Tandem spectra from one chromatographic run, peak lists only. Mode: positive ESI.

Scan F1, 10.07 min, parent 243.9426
          MZ      rel_int
     242.290        1.000
     178.999        0.052
     175.963        0.052
     158.973        0.091
     107.970        0.047
     106.959        0.044
      85.110        0.101
      83.093        0.057

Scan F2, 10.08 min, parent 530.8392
          MZ      rel_int
     407.220        0.045
     392.136        0.042
     362.918        0.066
     226.955        1.000
     158.970        0.139
     120.989        0.045
      90.985        0.276

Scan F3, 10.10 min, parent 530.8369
          MZ      rel_int
     398.907        0.042
     364.977        0.046
     362.932        0.100
     260.951        0.044
     256.060        0.044
     227.960        0.046
     226.955        1.000
     158.969        0.357
     137.063        0.049
      90.983        0.441

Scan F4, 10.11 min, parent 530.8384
          MZ      rel_int
     226.954        1.000
     160.975        0.072
     158.968        0.245
      90.985        0.107

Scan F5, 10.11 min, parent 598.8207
          MZ      rel_int
     596.390        0.096
     430.915        0.115
     363.933        0.060
     362.927        0.258
     348.692        0.073
     294.934        0.203
     226.955        1.000
     200.957        0.083
     158.969        0.327
      90.984        0.317

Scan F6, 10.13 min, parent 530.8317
          MZ      rel_int
     464.969        0.048
     362.926        0.066
     336.946        0.044
     294.946        0.068
     258.960        0.043
     227.954        0.051
     226.956        1.000
     175.017        0.042
     158.969        0.336
      90.984        0.252

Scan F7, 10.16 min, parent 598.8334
          MZ      rel_int
     394.966        0.063
     362.929        0.161
     294.939        0.166
     256.062        0.059
     226.955        1.000
     200.959        0.073
     190.033        0.056
     180.972        0.080
     158.969        0.239
      90.986        0.108

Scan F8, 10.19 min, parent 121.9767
          MZ      rel_int
     122.102        0.189
     122.076        0.088
     121.972        1.000
     121.944        0.072

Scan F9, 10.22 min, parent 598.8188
          MZ      rel_int
     515.959        0.069
     430.909        0.129
     362.929        0.212
     294.942        0.161
     226.954        1.000
     158.969        0.284
     158.929        0.064
      92.988        0.046
      91.990        0.049
      90.983        0.092

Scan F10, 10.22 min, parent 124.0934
          MZ      rel_int
     124.092        1.000
     107.065        0.011
      83.064        0.013

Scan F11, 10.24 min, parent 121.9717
          MZ      rel_int
     121.972        1.000
     105.057        0.059

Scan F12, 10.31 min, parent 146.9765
          MZ      rel_int
     133.964        0.105
     123.971        1.000
     122.974        0.058

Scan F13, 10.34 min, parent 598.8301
          MZ      rel_int
     471.117        0.063
     430.914        0.246
     362.930        0.458
     311.300        0.082
     294.942        0.128
     227.965        0.063
     226.954        1.000
     200.958        0.067
     158.970        0.511
      90.983        0.403

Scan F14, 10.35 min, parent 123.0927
          MZ      rel_int
      83.067        1.000
      82.069        0.647

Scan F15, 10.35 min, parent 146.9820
          MZ      rel_int
     146.985        0.239
     133.964        0.173
     123.970        1.000

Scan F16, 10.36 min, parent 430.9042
          MZ      rel_int
     226.955        1.000
     158.971        0.214
      90.983        0.288

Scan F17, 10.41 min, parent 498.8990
          MZ      rel_int
     496.569        0.040
     362.934        0.158
     294.946        0.073
     231.103        0.054
     226.954        1.000
     226.919        0.090
     158.970        0.258
      90.984        0.250

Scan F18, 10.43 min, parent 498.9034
          MZ      rel_int
     430.913        0.063
     362.926        0.187
     294.940        0.149
     228.958        0.052
     226.955        1.000
     158.970        0.270
     101.077        0.060
      90.983        0.225

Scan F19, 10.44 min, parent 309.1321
          MZ      rel_int
     309.134        1.000
     307.149        0.145
     270.290        0.059
     199.079        0.062
     175.042        0.064
     175.007        0.062
     172.985        0.107
     171.008        0.059
     106.952        0.067
      90.987        0.196

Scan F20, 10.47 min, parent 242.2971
          MZ      rel_int
     206.907        0.430
     198.040        0.253
     175.952        0.354
     161.076        0.316
     158.950        0.253
     131.053        0.304
     114.144        0.316
     107.974        1.000
      90.982        0.962
      85.114        0.683

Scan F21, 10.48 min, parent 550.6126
          MZ      rel_int
     507.048        0.222
     414.989        0.222
     379.923        0.252
     346.240        0.244
     345.232        0.326
     298.347        1.000
     274.093        0.274
     226.958        0.222
     158.969        0.244
     153.097        0.207

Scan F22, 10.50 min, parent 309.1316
          MZ      rel_int
     309.134        1.000
     243.946        0.119
     240.979        0.086
     238.914        0.061
     226.941        0.061
     221.085        0.067
     184.895        0.078
     172.983        0.072
     123.050        0.069
      90.984        0.156

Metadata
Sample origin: Homo sapiens
Mass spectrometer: impact
Sample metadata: extract: ethanol-water (9:1); time: day 24; material: feces; method: C18 reverse phase, ESI positive, Maxis Impact HD; clinical group: healthy
Study: Malawi Legume Study
Tags: Stool, metabolomics
Accession: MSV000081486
